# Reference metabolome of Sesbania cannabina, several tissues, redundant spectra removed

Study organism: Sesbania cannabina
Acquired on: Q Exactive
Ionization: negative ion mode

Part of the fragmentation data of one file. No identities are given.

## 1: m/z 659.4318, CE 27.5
59.013 / 1000

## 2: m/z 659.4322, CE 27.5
59.013 / 1000
255.233 / 42

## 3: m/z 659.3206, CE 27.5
59.013 / 123
61.987 / 102
63.085 / 58
71.013 / 73
78.958 / 170
80.964 / 329
92.059 / 67
136.897 / 66
152.995 / 142
211.132 / 62
299.042 / 79
393.934 / 63
409.123 / 76
431.308 / 66
440.426 / 68
455.353 / 1000
456.357 / 110
518.238 / 65
577.272 / 333
623.344 / 76

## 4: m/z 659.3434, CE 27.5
55.017 / 8
57.033 / 24
58.005 / 11
59.013 / 255
69.033 / 9
71.013 / 252
72.992 / 363
73.028 / 87
75.007 / 23
78.958 / 9
83.013 / 9
85.028 / 221
87.008 / 20
89.023 / 86
95.013 / 44
99.008 / 24
101.023 / 94
103.003 / 82
113.023 / 288
129.018 / 26
131.034 / 62
133.013 / 30
157.013 / 21
163.024 / 16
171.102 / 11
175.024 / 23
183.138 / 26
193.035 / 212
209.119 / 12
211.133 / 35
213.149 / 11
483.313 / 49
583.258 / 11
647.378 / 9
648.383 / 12
659.344 / 1000

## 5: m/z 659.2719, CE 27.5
59.012 / 31
71.013 / 71
78.958 / 21
78.985 / 49
79.956 / 87
80.964 / 539
85.028 / 33
87.008 / 22
94.980 / 143
101.023 / 23
122.975 / 58
125.023 / 35
134.974 / 28
136.990 / 20
148.991 / 57
152.985 / 71
164.985 / 93
206.996 / 34
225.007 / 174
277.217 / 28
299.043 / 69
381.037 / 24
455.354 / 25
577.269 / 1000
578.272 / 165
599.233 / 20

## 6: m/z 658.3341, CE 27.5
59.013 / 1000
80.964 / 42
141.016 / 753
277.217 / 37
411.211 / 22
502.295 / 27
577.269 / 83

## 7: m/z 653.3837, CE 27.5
59.013 / 115
71.013 / 65
89.023 / 48
101.024 / 27
113.023 / 22
125.024 / 21
197.022 / 90
253.217 / 77
254.221 / 62
255.224 / 33
397.136 / 41
398.138 / 44
399.142 / 47
455.353 / 1000
456.355 / 141
653.382 / 177

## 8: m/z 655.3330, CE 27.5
59.013 / 1000
61.987 / 23
71.013 / 50
89.023 / 35
97.028 / 32
101.023 / 33
113.023 / 20
141.016 / 578
207.102 / 39
211.134 / 45
253.093 / 20
255.233 / 39
256.237 / 52
275.063 / 97
277.217 / 40
343.721 / 23
391.199 / 45
397.132 / 23
535.277 / 71
595.298 / 20
655.336 / 25

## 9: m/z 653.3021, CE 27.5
57.033 / 27
59.013 / 394
61.987 / 63
69.033 / 22
71.013 / 211
72.992 / 29
73.028 / 88
75.008 / 53
83.013 / 38
85.028 / 88
87.007 / 68
88.987 / 31
89.023 / 66
96.959 / 44
97.028 / 24
99.008 / 45
101.023 / 97
113.023 / 82
125.024 / 41
135.029 / 28
269.213 / 35
287.223 / 314
288.224 / 31
431.264 / 137
449.276 / 433
450.278 / 42
491.287 / 1000
492.289 / 132
609.313 / 287
610.316 / 43

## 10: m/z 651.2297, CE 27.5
59.013 / 259
71.013 / 56
75.007 / 87
85.028 / 33
113.023 / 32
121.029 / 45
136.016 / 153
137.023 / 24
151.003 / 66
151.039 / 247
160.016 / 23
165.040 / 177
166.027 / 179
175.039 / 23
181.050 / 212
193.050 / 23
255.030 / 21
284.032 / 22
297.076 / 21
311.093 / 36
312.100 / 21
326.116 / 38
327.122 / 44
357.098 / 101
357.136 / 46
372.122 / 91
387.145 / 1000
388.148 / 87

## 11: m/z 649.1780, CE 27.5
59.012 / 225
71.013 / 246
72.992 / 80
75.007 / 169
85.028 / 285
87.008 / 107
89.023 / 70
95.013 / 51
99.008 / 146
113.023 / 386
117.018 / 38
121.028 / 60
126.904 / 52
132.020 / 51
133.028 / 54
134.036 / 423
149.023 / 389
150.031 / 44
160.016 / 156
164.047 / 329
175.024 / 36
175.039 / 190
190.026 / 60
193.050 / 270
205.050 / 68
209.045 / 41
223.061 / 279
249.061 / 187
267.072 / 618
425.110 / 74
443.120 / 611
444.121 / 52
455.119 / 53
473.130 / 1000
474.134 / 109
649.177 / 348

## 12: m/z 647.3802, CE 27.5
55.017 / 11
57.033 / 45
59.013 / 22
71.012 / 44
71.056 / 5
71.060 / 8
72.992 / 22
75.007 / 235
83.013 / 6
84.021 / 6
85.028 / 242
87.008 / 29
95.013 / 18
99.008 / 23
112.015 / 10
113.023 / 163
115.002 / 9
116.010 / 17
117.018 / 8
129.018 / 8
157.013 / 22
175.024 / 13
423.326 / 29
469.332 / 7
471.348 / 90
472.351 / 21
571.368 / 20
647.380 / 1000

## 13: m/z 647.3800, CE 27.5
55.017 / 9
57.033 / 42
59.012 / 34
71.012 / 86
72.992 / 25
73.028 / 10
75.007 / 215
83.012 / 8
85.028 / 218
87.007 / 32
95.013 / 16
99.007 / 25
106.924 / 8
112.015 / 14
113.023 / 142
122.006 / 9
129.018 / 11
157.013 / 15
347.290 / 8
410.189 / 10
423.325 / 12
439.320 / 14
471.349 / 81
472.352 / 18
528.017 / 9
571.361 / 16
647.380 / 1000

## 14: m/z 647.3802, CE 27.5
55.017 / 18
57.033 / 54
59.013 / 36
69.033 / 6
71.013 / 60
72.992 / 21
75.007 / 271
83.013 / 11
85.028 / 218
87.007 / 18
95.013 / 27
96.959 / 21
99.008 / 23
112.016 / 6
113.023 / 118
115.003 / 8
116.010 / 6
117.018 / 9
129.018 / 11
157.013 / 11
175.024 / 6
223.095 / 6
313.238 / 8
335.221 / 8
471.347 / 23
647.380 / 1000

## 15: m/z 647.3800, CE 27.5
55.018 / 13
57.033 / 42
59.012 / 37
71.013 / 75
72.992 / 31
73.028 / 6
75.007 / 213
83.013 / 6
85.028 / 219
87.008 / 27
87.091 / 5
89.023 / 10
95.013 / 16
99.008 / 39
113.023 / 146
115.002 / 15
116.010 / 8
117.018 / 11
129.019 / 9
157.013 / 10
175.024 / 9
423.328 / 20
429.106 / 6
439.323 / 23
471.352 / 67
472.354 / 14
485.327 / 32
496.999 / 9
520.001 / 6
527.335 / 9
571.365 / 25
647.380 / 1000

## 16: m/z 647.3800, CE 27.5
55.017 / 15
57.033 / 28
59.013 / 30
67.017 / 6
71.013 / 65
72.992 / 19
73.028 / 8
75.007 / 214
83.012 / 7
85.028 / 195
87.007 / 29
89.023 / 8
95.013 / 17
99.008 / 32
113.023 / 155
115.002 / 11
117.018 / 10
129.019 / 5
157.013 / 10
175.024 / 9
347.353 / 5
439.321 / 8
603.391 / 44
604.395 / 14
647.380 / 1000

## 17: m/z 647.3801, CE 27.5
57.033 / 20
59.012 / 17
66.052 / 5
71.012 / 46
72.992 / 11
75.007 / 106
82.881 / 5
83.012 / 5
85.028 / 113
87.008 / 9
95.012 / 9
99.008 / 14
113.023 / 84
115.002 / 7
122.109 / 5
122.855 / 5
129.018 / 6
175.024 / 9
208.878 / 6
423.327 / 7
439.317 / 6
468.461 / 5
469.325 / 6
471.350 / 45
571.366 / 12
587.564 / 7
605.071 / 6
647.380 / 1000

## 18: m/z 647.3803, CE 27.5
55.017 / 15
57.033 / 44
58.918 / 5
59.013 / 81
69.034 / 5
71.013 / 90
72.992 / 22
73.028 / 12
75.008 / 201
83.013 / 13
85.028 / 222
86.073 / 6
87.008 / 26
89.023 / 11
95.013 / 25
99.008 / 32
101.023 / 19
112.016 / 9
113.023 / 144
115.003 / 9
116.011 / 6
117.018 / 5
129.018 / 10
157.013 / 6
161.044 / 5
175.024 / 10
209.118 / 8
214.962 / 5
423.328 / 11
439.322 / 12
453.337 / 8
471.350 / 77
472.351 / 9
525.357 / 9
571.365 / 21
647.380 / 1000

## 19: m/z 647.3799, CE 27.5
57.033 / 16
59.013 / 628
61.987 / 16
71.013 / 104
72.992 / 13
73.028 / 20
75.008 / 49
85.028 / 53
87.007 / 27
89.023 / 33
101.023 / 35
113.023 / 56
163.111 / 55
207.102 / 172
255.233 / 32
277.217 / 267
278.220 / 35
291.233 / 53
369.155 / 50
387.165 / 133
388.168 / 24
471.347 / 22
483.275 / 16
647.380 / 1000

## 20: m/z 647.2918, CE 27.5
57.033 / 50
59.013 / 1000
71.013 / 755
72.992 / 99
73.028 / 138
75.007 / 381
83.013 / 78
85.028 / 313
87.008 / 82
89.023 / 348
95.013 / 57
96.959 / 328
98.955 / 79
99.007 / 123
101.023 / 342
113.023 / 417
119.034 / 135
125.024 / 52
134.036 / 43
145.029 / 42
161.045 / 113
179.056 / 88
201.112 / 168
209.118 / 145
211.135 / 39
213.148 / 47
249.061 / 87
255.031 / 51
267.072 / 271
380.160 / 45
443.118 / 59
543.281 / 186
544.280 / 53
561.291 / 143

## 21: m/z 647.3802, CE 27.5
55.018 / 12
57.033 / 45
59.013 / 25
68.997 / 9
71.013 / 46
72.992 / 29
73.028 / 6
75.007 / 266
83.013 / 15
85.028 / 217
87.008 / 17
95.013 / 24
99.008 / 21
112.016 / 12
113.023 / 127
115.003 / 9
116.011 / 21
117.018 / 7
129.018 / 11
157.013 / 13
175.024 / 10
469.332 / 15
471.348 / 69
472.351 / 8
525.355 / 13
585.380 / 12
647.380 / 1000

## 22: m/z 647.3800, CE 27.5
55.018 / 11
57.033 / 44
59.013 / 39
68.997 / 5
71.013 / 74
72.992 / 26
73.028 / 8
75.007 / 202
83.013 / 7
85.028 / 188
87.007 / 27
95.012 / 17
99.008 / 30
112.015 / 12
113.023 / 125
115.002 / 8
116.010 / 7
117.018 / 10
129.018 / 8
157.014 / 14
175.023 / 5
423.327 / 9
439.322 / 17
451.320 / 7
453.334 / 10
469.328 / 5
471.348 / 68
472.347 / 11
545.109 / 5
571.362 / 11
645.679 / 5
647.380 / 1000

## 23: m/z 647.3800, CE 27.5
55.017 / 7
57.033 / 19
59.013 / 24
71.013 / 45
71.071 / 11
72.992 / 16
75.008 / 127
85.028 / 128
87.007 / 19
89.023 / 5
95.013 / 7
99.007 / 13
113.023 / 93
115.002 / 5
117.018 / 5
129.018 / 5
157.013 / 11
175.024 / 6
221.243 / 6
300.711 / 5
301.750 / 5
334.010 / 5
366.047 / 5
423.326 / 7
453.335 / 5
469.331 / 8
471.350 / 62
472.355 / 7
571.366 / 9
647.380 / 1000

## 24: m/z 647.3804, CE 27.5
57.033 / 38
59.012 / 73
70.955 / 19
71.013 / 79
71.065 / 16
72.992 / 21
75.007 / 206
78.958 / 35
85.028 / 202
87.008 / 30
96.959 / 27
99.007 / 21
113.023 / 161
147.885 / 17
191.019 / 23
230.282 / 22
311.865 / 19
430.062 / 19
471.348 / 73
472.348 / 20
647.380 / 1000

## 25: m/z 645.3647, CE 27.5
55.018 / 14
57.033 / 35
59.013 / 48
65.073 / 8
71.013 / 86
72.992 / 30
73.028 / 13
75.007 / 241
78.958 / 9
83.013 / 13
85.028 / 215
87.008 / 25
89.023 / 8
95.013 / 25
99.007 / 37
111.008 / 17
113.023 / 131
115.003 / 17
117.018 / 15
129.018 / 8
157.013 / 14
165.105 / 7
173.009 / 8
175.023 / 16
281.232 / 7
305.854 / 7
423.328 / 11
439.323 / 8
451.320 / 23
469.333 / 70
470.336 / 12
471.351 / 10
530.906 / 8
569.350 / 14
643.708 / 8
645.364 / 1000

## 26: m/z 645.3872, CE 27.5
89.038 / 34
117.034 / 91
134.036 / 989
135.040 / 34
149.060 / 65
193.050 / 1000
194.053 / 56
451.329 / 151
452.332 / 25

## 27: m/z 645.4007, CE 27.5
59.012 / 20
71.012 / 10
75.008 / 9
85.028 / 7
101.023 / 7
113.023 / 6
129.019 / 8
561.734 / 5
645.401 / 1000

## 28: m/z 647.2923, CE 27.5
55.017 / 41
59.013 / 1000
71.013 / 635
72.992 / 56
73.028 / 194
75.007 / 54
82.953 / 45
83.013 / 94
83.024 / 48
85.028 / 272
87.008 / 57
89.023 / 381
95.013 / 68
96.959 / 75
99.008 / 58
101.023 / 343
113.023 / 395
119.034 / 145
119.049 / 57
125.023 / 43
131.034 / 41
143.034 / 66
145.029 / 50
161.044 / 104
179.055 / 106
180.066 / 80
201.113 / 96
209.118 / 83
224.140 / 48
255.031 / 41
267.073 / 78
543.280 / 272
544.281 / 48
561.291 / 293
562.294 / 61
609.302 / 54

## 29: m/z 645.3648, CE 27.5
55.017 / 16
57.033 / 49
59.013 / 41
68.997 / 9
71.013 / 51
72.992 / 25
73.028 / 8
75.007 / 250
83.013 / 15
84.020 / 6
85.028 / 264
87.008 / 22
89.023 / 9
95.013 / 33
96.959 / 12
99.008 / 25
101.023 / 9
112.015 / 17
113.023 / 147
115.003 / 9
116.010 / 9
116.927 / 7
117.018 / 14
129.018 / 12
157.013 / 14
175.024 / 11
451.322 / 10
467.316 / 11
469.332 / 102
470.336 / 15
523.344 / 22
569.348 / 59
570.352 / 10
627.352 / 7
645.364 / 1000

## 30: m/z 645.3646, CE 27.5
55.017 / 11
57.033 / 44
59.012 / 25
67.017 / 8
68.997 / 9
71.013 / 63
72.992 / 24
73.028 / 5
75.007 / 239
83.012 / 18
84.020 / 9
85.028 / 210
86.000 / 5
87.008 / 26
89.023 / 5
95.013 / 17
99.008 / 23
111.008 / 16
113.023 / 130
115.003 / 14
117.018 / 11
129.018 / 7
157.013 / 14
175.024 / 13
423.327 / 10
437.305 / 6
439.319 / 9
451.325 / 18
469.332 / 94
470.336 / 15
499.342 / 7
523.339 / 7
569.346 / 18
627.354 / 5
645.364 / 1000

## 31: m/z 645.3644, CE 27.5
55.018 / 14
57.033 / 52
59.012 / 33
71.013 / 63
72.992 / 18
73.028 / 11
75.007 / 302
83.013 / 14
84.020 / 8
85.028 / 288
86.032 / 9
87.007 / 24
95.012 / 27
97.028 / 7
99.008 / 24
112.016 / 10
113.023 / 146
115.002 / 13
117.018 / 11
129.019 / 10
157.014 / 11
171.102 / 9
175.024 / 13
424.507 / 7
627.353 / 8
645.365 / 1000

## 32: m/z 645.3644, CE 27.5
55.017 / 18
57.033 / 41
59.012 / 19
68.997 / 12
71.012 / 61
72.992 / 26
75.008 / 215
83.013 / 11
85.028 / 212
87.007 / 26
95.013 / 25
99.008 / 35
111.008 / 7
112.015 / 15
113.023 / 103
115.003 / 6
116.010 / 27
117.018 / 26
129.018 / 17
157.013 / 10
160.103 / 6
175.024 / 9
178.914 / 6
407.293 / 11
409.312 / 9
423.327 / 100
424.330 / 21
469.334 / 22
477.339 / 8
523.343 / 31
537.359 / 7
582.185 / 7
627.357 / 9
645.364 / 1000

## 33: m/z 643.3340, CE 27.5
57.033 / 311
59.012 / 56
69.033 / 24
71.013 / 31
85.028 / 21
99.008 / 24
109.065 / 69
123.080 / 275
125.096 / 59
135.080 / 81
151.112 / 71
177.128 / 22
195.138 / 739
196.141 / 50
239.129 / 1000
240.132 / 58
271.026 / 22
465.121 / 30
539.145 / 35

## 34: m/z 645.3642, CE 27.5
55.018 / 16
57.033 / 53
59.013 / 32
68.997 / 15
71.013 / 67
72.992 / 32
73.028 / 9
75.007 / 250
83.012 / 20
84.020 / 7
84.913 / 7
85.028 / 217
87.007 / 38
89.023 / 8
95.013 / 21
99.008 / 32
101.023 / 7
111.007 / 20
113.023 / 127
115.002 / 17
117.018 / 22
129.019 / 12
156.004 / 7
157.013 / 8
175.024 / 18
229.871 / 8
234.901 / 7
407.332 / 28
577.578 / 8
601.375 / 27
645.364 / 1000

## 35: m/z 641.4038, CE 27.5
59.012 / 54
71.012 / 23
111.080 / 268
135.080 / 23
147.117 / 20
151.112 / 52
165.128 / 35
169.123 / 84
183.138 / 49
197.118 / 795
198.121 / 44
199.133 / 41
211.133 / 590
212.136 / 35
215.104 / 24
219.100 / 507
220.104 / 21
227.128 / 24
233.116 / 251
253.092 / 21
263.202 / 44
265.180 / 29
291.197 / 162
309.207 / 1000
310.211 / 105
313.178 / 25
331.189 / 266
332.191 / 27
375.178 / 25
405.264 / 34
445.245 / 28
543.318 / 33
641.406 / 103

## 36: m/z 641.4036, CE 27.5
59.012 / 33
69.033 / 21
83.049 / 20
95.049 / 22
111.081 / 206
147.117 / 79
151.112 / 23
165.127 / 62
169.123 / 87
171.102 / 27
183.138 / 48
197.118 / 930
198.121 / 56
199.133 / 37
209.154 / 37
211.133 / 483
212.137 / 34
215.105 / 88
219.099 / 64
227.128 / 31
233.116 / 1000
234.119 / 46
251.165 / 23
253.092 / 20
263.202 / 41
265.180 / 27
291.197 / 197
309.207 / 960
310.210 / 72
313.179 / 61
331.189 / 105
387.255 / 21
405.264 / 35
431.228 / 37
445.247 / 71

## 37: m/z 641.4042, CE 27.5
69.033 / 76
97.028 / 320
178.024 / 38
183.138 / 39
191.032 / 29
210.014 / 43
211.133 / 489
212.137 / 33
219.063 / 53
253.092 / 21
261.111 / 438
262.118 / 895
263.121 / 61
291.197 / 46
294.109 / 91
309.207 / 153
331.189 / 1000
332.193 / 103
447.223 / 20
572.321 / 29

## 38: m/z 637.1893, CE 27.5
59.013 / 81
71.012 / 93
85.028 / 50
113.023 / 54
160.039 / 52
227.036 / 46
240.052 / 36
255.030 / 77
255.078 / 102
256.034 / 52
257.092 / 121
266.082 / 48
267.074 / 93
267.115 / 36
269.094 / 100
281.093 / 71
283.072 / 62
283.108 / 57
284.033 / 89
285.034 / 89
286.039 / 64
293.093 / 41
294.069 / 58
295.072 / 144
309.089 / 189
311.103 / 335
337.083 / 500
338.085 / 46
355.092 / 60
373.130 / 47
433.151 / 51
517.183 / 223
543.162 / 107
561.170 / 118
605.163 / 1000
606.167 / 155

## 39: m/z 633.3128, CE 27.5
57.033 / 57
59.013 / 198
61.987 / 28
71.013 / 134
75.007 / 86
78.957 / 30
83.013 / 25
85.028 / 71
87.008 / 113
88.003 / 25
89.023 / 92
95.013 / 25
96.959 / 23
97.065 / 140
101.023 / 61
113.024 / 79
119.034 / 33
123.080 / 64
125.096 / 993
126.099 / 38
165.127 / 61
169.086 / 23
171.102 / 29
179.056 / 30
183.138 / 375
187.097 / 663
188.100 / 34
197.118 / 33
227.128 / 23
253.094 / 29
309.206 / 67
341.109 / 31
423.188 / 160
589.325 / 98
615.299 / 42
633.310 / 1000

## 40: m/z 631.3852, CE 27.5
55.018 / 20
57.033 / 57
59.013 / 21
68.997 / 7
71.013 / 45
72.992 / 29
75.007 / 271
83.013 / 12
84.020 / 6
85.028 / 255
87.007 / 22
89.023 / 6
95.013 / 32
97.028 / 6
99.008 / 21
112.015 / 11
113.023 / 124
115.002 / 6
117.019 / 14
129.018 / 9
157.013 / 12
175.024 / 13
409.346 / 6
453.337 / 6
455.352 / 16
555.368 / 12
587.397 / 27
613.373 / 7
631.385 / 1000
